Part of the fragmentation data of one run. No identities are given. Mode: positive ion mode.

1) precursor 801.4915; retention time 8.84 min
(117.087,160)
(219.015,125)
(233.152,104)
(235.008,170)
(235.032,213)
(263.011,227)
(281.025,150)
(309.029,281)
(337.014,113)
(337.110,109)
(355.024,999)
(356.015,95)
(411.102,141)
(446.287,100)
(485.175,143)
(541.209,139)
(597.286,240)
(598.291,148)
(621.419,98)
(727.416,399)
(728.431,203)
(798.519,111)

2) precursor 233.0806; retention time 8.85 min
(233.073,999)
(233.143,39)
(233.191,196)

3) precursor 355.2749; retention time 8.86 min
(168.106,102)
(219.215,113)
(222.039,121)
(260.037,70)
(311.160,132)
(329.214,145)
(355.279,999)

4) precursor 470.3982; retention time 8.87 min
(113.101,46)
(125.128,48)
(155.072,44)
(158.953,47)
(159.114,94)
(163.077,62)
(183.120,48)
(201.077,68)
(201.159,92)
(204.113,45)
(215.151,57)
(217.162,44)
(236.246,47)
(271.177,66)
(367.332,55)
(411.299,83)
(411.336,78)
(411.368,59)
(412.354,45)
(429.369,999)
(430.363,258)
(447.382,157)

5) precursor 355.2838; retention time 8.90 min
(255.071,872)
(331.325,636)
(353.309,999)

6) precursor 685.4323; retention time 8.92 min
(117.044,17)
(175.095,27)
(175.130,31)
(199.136,15)
(211.104,18)
(231.162,14)
(233.160,13)
(266.134,13)
(322.284,15)
(329.235,15)
(349.230,14)
(388.375,20)
(466.286,15)
(481.354,13)
(565.622,15)
(607.922,17)
(666.526,17)
(681.534,14)
(682.537,13)
(683.511,49)
(683.559,14)
(685.427,999)

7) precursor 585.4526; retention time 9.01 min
(145.095,51)
(154.076,37)
(185.143,40)
(189.160,40)
(243.164,37)
(271.143,37)
(273.259,55)
(279.195,39)
(279.259,41)
(280.204,50)
(383.358,39)
(395.348,39)
(396.387,34)
(397.362,111)
(411.363,999)
(412.365,450)
(413.376,62)
(423.339,46)
(424.352,35)
(566.364,35)
(583.439,136)
(583.484,39)

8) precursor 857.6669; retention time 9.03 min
(170.113,32)
(183.086,32)
(206.191,32)
(233.167,37)
(233.233,32)
(267.142,39)
(271.169,37)
(271.230,32)
(293.216,41)
(303.251,36)
(309.218,36)
(340.233,32)
(416.159,42)
(467.135,42)
(519.398,40)
(601.437,46)
(642.427,40)
(853.649,32)
(855.484,46)
(855.563,43)
(855.643,90)
(857.665,999)

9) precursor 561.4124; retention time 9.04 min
(91.056,983)
(96.089,618)
(139.148,935)
(195.119,666)
(249.110,618)
(278.211,428)
(291.224,808)
(295.074,603)
(325.210,999)
(326.203,222)
(329.206,634)
(338.112,634)
(373.236,840)
(485.313,920)
(527.488,539)
(540.430,555)
(544.495,412)
(544.530,317)
(545.356,618)
(558.372,618)
(559.129,523)
(559.477,476)

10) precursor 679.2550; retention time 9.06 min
(107.085,134)
(109.030,151)
(115.073,117)
(157.102,132)
(165.036,115)
(217.159,157)
(247.127,113)
(267.098,119)
(337.104,718)
(338.112,276)
(351.208,111)
(365.079,144)
(365.128,999)
(366.140,165)
(393.354,103)
(399.188,113)
(505.331,145)
(676.504,184)
(677.405,190)
(677.473,348)
(677.559,174)
(677.640,111)

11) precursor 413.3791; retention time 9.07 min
(99.109,214)
(119.070,312)
(123.122,409)
(133.095,210)
(159.123,556)
(160.127,273)
(161.092,205)
(161.143,249)
(163.139,312)
(196.117,214)
(207.150,219)
(208.220,224)
(213.153,322)
(287.246,214)
(341.293,200)
(395.358,404)
(396.229,390)
(396.373,429)
(411.252,346)
(411.298,210)
(411.355,448)
(413.373,999)

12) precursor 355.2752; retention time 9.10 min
(202.879,243)
(269.002,999)
(353.272,414)

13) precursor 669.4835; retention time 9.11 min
(115.123,46)
(161.097,53)
(166.107,56)
(183.087,55)
(191.106,45)
(197.072,49)
(209.151,46)
(215.137,42)
(261.107,62)
(263.084,49)
(327.192,43)
(365.139,44)
(365.326,44)
(366.154,62)
(379.245,43)
(381.339,55)
(401.261,53)
(666.543,89)
(667.454,106)
(667.513,117)
(667.549,52)
(669.483,999)

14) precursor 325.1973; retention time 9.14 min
(152.043,71)
(213.040,46)
(251.044,34)
(279.877,38)
(323.212,55)
(325.195,999)

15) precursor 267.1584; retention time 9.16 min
(137.060,999)
(208.167,847)
(249.169,711)

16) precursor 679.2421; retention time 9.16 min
(183.168,106)
(204.158,104)
(225.014,100)
(233.070,110)
(247.184,125)
(267.107,139)
(275.183,118)
(281.137,155)
(305.135,118)
(317.194,149)
(337.043,116)
(337.101,509)
(338.084,165)
(365.132,999)
(366.138,394)
(381.270,102)
(411.388,133)
(427.364,129)
(585.406,116)
(643.435,161)
(675.464,223)
(677.442,131)

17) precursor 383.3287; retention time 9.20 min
(83.058,95)
(95.085,107)
(97.096,140)
(121.106,93)
(145.092,68)
(191.181,62)
(201.118,76)
(205.126,99)
(207.211,70)
(215.020,25)
(247.246,167)
(325.291,74)
(327.092,95)
(340.353,41)
(365.176,103)
(381.250,60)
(381.375,109)
(383.332,999)

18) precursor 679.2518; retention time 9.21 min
(153.097,103)
(168.108,107)
(176.801,107)
(189.171,137)
(203.179,111)
(273.215,105)
(276.243,94)
(337.022,111)
(337.100,626)
(338.107,232)
(357.171,98)
(365.136,999)
(365.305,107)
(366.149,453)
(367.139,164)
(407.373,100)
(425.329,125)
(574.422,101)
(675.510,100)
(676.515,100)
(677.494,193)
(677.559,137)

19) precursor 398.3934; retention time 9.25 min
(121.067,135)
(145.100,254)
(159.112,326)
(160.121,228)
(164.141,281)
(173.085,198)
(175.022,176)
(175.135,236)
(185.127,176)
(186.149,236)
(189.162,176)
(197.179,262)
(201.166,142)
(202.173,258)
(242.193,146)
(246.233,251)
(291.257,123)
(312.275,97)
(368.344,127)
(380.361,75)
(396.317,270)
(396.361,999)

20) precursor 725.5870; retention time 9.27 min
(161.131,27)
(173.076,28)
(175.155,36)
(182.094,34)
(211.086,28)
(213.171,40)
(271.170,33)
(283.272,58)
(294.174,34)
(309.175,29)
(337.120,28)
(395.377,31)
(397.361,29)
(460.368,30)
(469.332,53)
(530.330,28)
(664.452,35)
(722.559,28)
(723.406,43)
(723.530,94)
(723.582,118)
(725.588,999)

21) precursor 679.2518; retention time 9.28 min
(109.064,65)
(157.077,66)
(159.070,78)
(181.051,88)
(189.114,67)
(193.157,72)
(203.135,86)
(233.067,67)
(240.181,66)
(283.260,94)
(337.105,381)
(337.169,66)
(338.115,133)
(365.086,123)
(365.141,999)
(366.132,111)
(377.328,79)
(395.265,67)
(645.454,79)
(646.521,67)
(675.483,79)
(677.517,132)

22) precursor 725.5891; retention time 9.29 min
(123.110,31)
(173.151,28)
(179.111,31)
(213.153,29)
(251.035,34)
(277.168,24)
(315.292,37)
(424.390,43)
(427.287,25)
(442.215,24)
(469.328,26)
(496.271,29)
(552.407,33)
(557.470,25)
(576.268,25)
(664.316,29)
(685.436,24)
(708.552,47)
(723.474,47)
(723.531,115)
(723.573,243)
(725.590,999)

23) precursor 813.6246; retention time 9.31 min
(117.082,297)
(132.113,245)
(195.088,186)
(213.126,208)
(309.272,345)
(353.922,204)
(360.031,186)
(365.131,249)
(387.219,241)
(423.269,230)
(529.351,186)
(557.339,223)
(559.438,260)
(586.455,197)
(792.542,208)
(799.523,212)
(810.509,212)
(810.604,293)
(811.482,464)
(811.518,234)
(811.563,702)
(811.619,999)

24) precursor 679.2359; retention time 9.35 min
(90.055,66)
(221.061,44)
(279.173,46)
(283.255,131)
(335.869,46)
(337.055,84)
(337.108,347)
(338.101,83)
(338.165,50)
(339.111,57)
(365.136,999)
(366.146,173)
(367.127,49)
(368.322,57)
(375.214,46)
(384.261,45)
(676.517,50)
(676.549,51)
(676.624,63)
(677.463,45)
(677.514,101)
(677.617,51)

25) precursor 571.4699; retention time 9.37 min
(107.089,102)
(117.097,111)
(175.133,145)
(187.159,201)
(234.148,165)
(239.175,148)
(241.165,99)
(271.148,162)
(284.253,159)
(311.219,102)
(328.257,128)
(337.057,156)
(383.307,131)
(404.399,133)
(411.264,227)
(411.303,139)
(411.355,999)
(412.353,636)
(413.356,102)
(413.382,148)
(568.434,122)
(569.504,114)

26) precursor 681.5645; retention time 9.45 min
(195.106,21)
(196.124,27)
(199.180,29)
(265.193,23)
(337.064,46)
(337.110,168)
(338.108,49)
(365.069,48)
(365.135,314)
(366.135,93)
(391.234,21)
(401.231,32)
(403.143,24)
(408.307,22)
(411.373,21)
(413.263,22)
(599.934,22)
(656.968,23)
(678.526,32)
(679.508,88)
(679.548,145)
(681.567,999)

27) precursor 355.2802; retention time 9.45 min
(205.149,140)
(269.004,150)
(282.294,157)
(299.186,112)
(338.360,167)
(353.242,225)
(355.279,999)

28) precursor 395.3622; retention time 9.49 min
(95.083,819)
(97.096,390)
(131.069,649)
(133.103,999)
(143.101,590)
(149.132,450)
(165.091,819)
(181.137,440)
(187.157,410)
(194.189,609)
(197.195,360)
(213.140,490)
(222.181,400)
(229.187,450)
(241.189,560)
(247.243,549)
(299.280,539)
(327.239,390)
(337.069,679)
(377.373,500)
(393.202,789)
(393.354,609)

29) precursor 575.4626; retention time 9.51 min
(161.115,43)
(207.178,63)
(249.182,49)
(261.106,46)
(262.116,48)
(269.247,62)
(279.037,49)
(319.212,202)
(320.169,69)
(320.232,122)
(337.103,74)
(365.126,88)
(366.148,37)
(417.309,36)
(518.455,48)
(556.432,32)
(557.539,33)
(559.446,56)
(572.432,39)
(573.177,38)
(573.464,50)
(575.460,999)

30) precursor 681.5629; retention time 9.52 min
(167.100,21)
(217.072,25)
(239.156,19)
(262.226,19)
(283.235,22)
(309.278,25)
(336.651,22)
(337.016,34)
(337.104,131)
(338.114,22)
(365.137,306)
(365.186,25)
(366.134,84)
(367.142,20)
(399.302,23)
(401.224,19)
(505.391,19)
(597.947,19)
(646.459,19)
(679.463,24)
(679.542,100)
(681.562,999)

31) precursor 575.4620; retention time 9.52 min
(81.071,385)
(125.103,486)
(171.103,751)
(193.200,605)
(254.197,266)
(261.104,999)
(269.058,165)
(291.176,605)
(317.209,321)
(319.229,981)
(320.162,330)
(337.071,532)
(337.100,376)
(412.375,266)
(505.344,458)
(513.305,449)
(573.444,605)
(573.476,467)

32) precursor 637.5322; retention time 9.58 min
(183.144,77)
(185.123,47)
(192.075,108)
(285.241,80)
(295.181,58)
(297.251,95)
(325.187,54)
(332.181,55)
(355.119,61)
(365.142,48)
(380.302,47)
(393.360,79)
(397.295,80)
(411.372,61)
(585.777,77)
(599.472,52)
(611.468,51)
(617.416,83)
(634.433,64)
(634.510,57)
(635.505,169)
(637.531,999)

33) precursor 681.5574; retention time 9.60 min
(95.090,35)
(97.104,26)
(157.083,26)
(233.071,30)
(235.147,26)
(309.280,33)
(337.050,53)
(337.103,191)
(338.110,95)
(364.990,39)
(365.134,728)
(366.040,26)
(366.138,166)
(367.151,39)
(425.309,28)
(450.324,30)
(619.625,26)
(626.395,34)
(643.365,26)
(663.494,29)
(679.531,104)
(681.557,999)

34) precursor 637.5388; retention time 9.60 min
(153.166,42)
(177.164,61)
(193.062,42)
(217.195,36)
(235.104,40)
(252.170,33)
(263.165,47)
(289.217,31)
(297.241,41)
(325.200,63)
(337.114,105)
(338.103,34)
(339.271,36)
(407.382,28)
(515.363,31)
(534.405,30)
(634.509,33)
(635.294,45)
(635.415,45)
(635.502,147)
(635.594,38)
(637.541,999)

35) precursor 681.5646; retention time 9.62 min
(191.108,23)
(281.244,23)
(284.270,21)
(309.223,21)
(309.283,29)
(337.103,239)
(338.088,20)
(338.128,27)
(340.042,26)
(365.133,447)
(366.135,139)
(367.103,24)
(422.352,21)
(514.281,28)
(583.506,23)
(625.392,23)
(645.432,41)
(646.426,37)
(678.508,20)
(679.499,23)
(679.548,49)
(681.564,999)

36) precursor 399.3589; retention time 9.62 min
(97.027,112)
(151.128,150)
(161.102,81)
(161.165,33)
(174.996,147)
(177.138,58)
(193.185,119)
(246.226,175)
(247.263,31)
(257.138,117)
(259.206,109)
(271.242,97)
(273.232,130)
(275.270,104)
(289.293,140)
(303.305,130)
(380.277,64)
(381.329,127)
(396.832,46)
(397.348,86)
(397.395,183)
(399.364,999)

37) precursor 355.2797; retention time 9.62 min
(225.157,140)
(312.157,191)
(335.197,151)
(339.234,121)
(355.277,999)

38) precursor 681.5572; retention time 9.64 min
(131.056,33)
(159.108,26)
(180.948,24)
(292.244,25)
(299.206,30)
(302.228,27)
(337.104,131)
(338.118,59)
(339.039,29)
(350.307,27)
(365.108,167)
(365.141,325)
(365.246,28)
(366.143,205)
(399.281,25)
(554.369,25)
(563.362,25)
(648.448,36)
(678.468,33)
(679.440,31)
(679.545,54)
(681.563,999)

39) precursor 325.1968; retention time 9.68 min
(243.873,176)
(261.881,104)
(279.914,207)
(325.194,999)

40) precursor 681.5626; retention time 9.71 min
(243.102,20)
(260.226,23)
(279.203,20)
(284.262,19)
(309.276,25)
(337.104,198)
(338.115,51)
(339.095,19)
(340.121,29)
(365.046,35)
(365.137,358)
(366.081,21)
(366.136,102)
(367.125,30)
(379.226,26)
(400.349,21)
(401.232,33)
(431.372,21)
(549.223,23)
(679.503,23)
(679.546,47)
(681.557,999)

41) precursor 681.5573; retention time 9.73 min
(159.122,33)
(177.155,30)
(190.153,33)
(272.267,44)
(337.041,48)
(337.101,211)
(338.076,45)
(338.109,74)
(343.207,35)
(364.308,30)
(365.050,29)
(365.135,566)
(366.137,220)
(367.124,29)
(381.315,37)
(401.222,38)
(421.351,29)
(427.989,31)
(664.589,34)
(679.503,38)
(679.543,31)
(681.559,999)

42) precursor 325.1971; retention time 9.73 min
(163.114,111)
(238.881,70)
(325.196,999)

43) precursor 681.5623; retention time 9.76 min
(243.102,28)
(264.207,38)
(284.184,29)
(337.027,24)
(337.102,315)
(338.033,25)
(338.113,57)
(339.099,30)
(359.007,25)
(365.041,32)
(365.136,618)
(366.006,27)
(366.138,138)
(367.007,23)
(371.200,28)
(425.316,30)
(472.259,23)
(550.547,25)
(633.458,28)
(679.526,77)
(679.552,66)
(681.560,999)

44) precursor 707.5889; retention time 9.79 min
(177.147,100)
(211.148,143)
(218.184,111)
(247.243,94)
(260.237,113)
(263.232,141)
(312.317,128)
(336.132,152)
(349.260,137)
(365.134,999)
(366.140,196)
(367.114,126)
(376.284,107)
(397.364,96)
(399.375,100)
(465.323,143)
(569.386,90)
(646.607,122)
(705.420,130)
(705.496,192)
(705.532,105)
(706.075,109)

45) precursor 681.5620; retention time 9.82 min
(173.127,41)
(221.197,33)
(240.082,34)
(243.067,35)
(245.100,42)
(335.954,37)
(337.049,45)
(337.104,394)
(338.071,45)
(338.110,90)
(339.082,67)
(339.108,34)
(365.133,999)
(365.998,40)
(366.102,52)
(366.138,278)
(367.098,34)
(367.146,55)
(381.160,37)
(423.362,45)
(679.536,54)
(681.561,698)

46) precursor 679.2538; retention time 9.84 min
(122.100,53)
(169.102,31)
(235.160,41)
(249.135,36)
(283.270,93)
(311.295,50)
(337.094,320)
(338.106,104)
(339.097,34)
(346.306,45)
(365.074,108)
(365.133,999)
(365.216,43)
(366.140,223)
(383.215,34)
(424.312,35)
(534.552,32)
(639.415,39)
(675.529,33)
(676.501,35)
(677.483,32)
(677.588,33)

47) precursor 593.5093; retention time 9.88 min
(117.087,45)
(244.830,61)
(249.162,54)
(271.244,18)
(283.127,43)
(511.269,42)
(526.879,72)
(587.631,22)
(587.826,22)
(590.504,64)
(591.373,58)
(591.425,94)
(591.487,56)
(593.508,999)

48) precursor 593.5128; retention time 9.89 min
(183.051,28)
(215.142,27)
(224.811,14)
(247.013,30)
(265.148,68)
(279.159,57)
(285.291,52)
(305.166,57)
(313.872,68)
(337.070,24)
(338.932,42)
(387.239,36)
(411.360,54)
(436.349,64)
(447.282,57)
(528.130,47)
(533.478,57)
(591.425,24)
(591.477,101)
(591.512,83)
(591.553,50)
(593.508,999)

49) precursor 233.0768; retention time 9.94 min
(145.968,999)
(187.880,618)

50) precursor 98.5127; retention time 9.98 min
(87.007,999)
(90.937,362)
(96.012,610)

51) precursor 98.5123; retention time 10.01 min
(87.002,999)
(90.949,761)
(92.950,300)
(95.907,492)
(97.012,538)

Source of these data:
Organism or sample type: Homo sapiens
Acquired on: maXis
Preparation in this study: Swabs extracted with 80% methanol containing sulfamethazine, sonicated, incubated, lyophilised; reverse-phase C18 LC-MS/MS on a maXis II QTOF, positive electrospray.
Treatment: decomposition of donor body outdoors
Extract: 80% methanol
Method: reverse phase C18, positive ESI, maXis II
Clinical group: deceased
Material: skin swab
Dataset: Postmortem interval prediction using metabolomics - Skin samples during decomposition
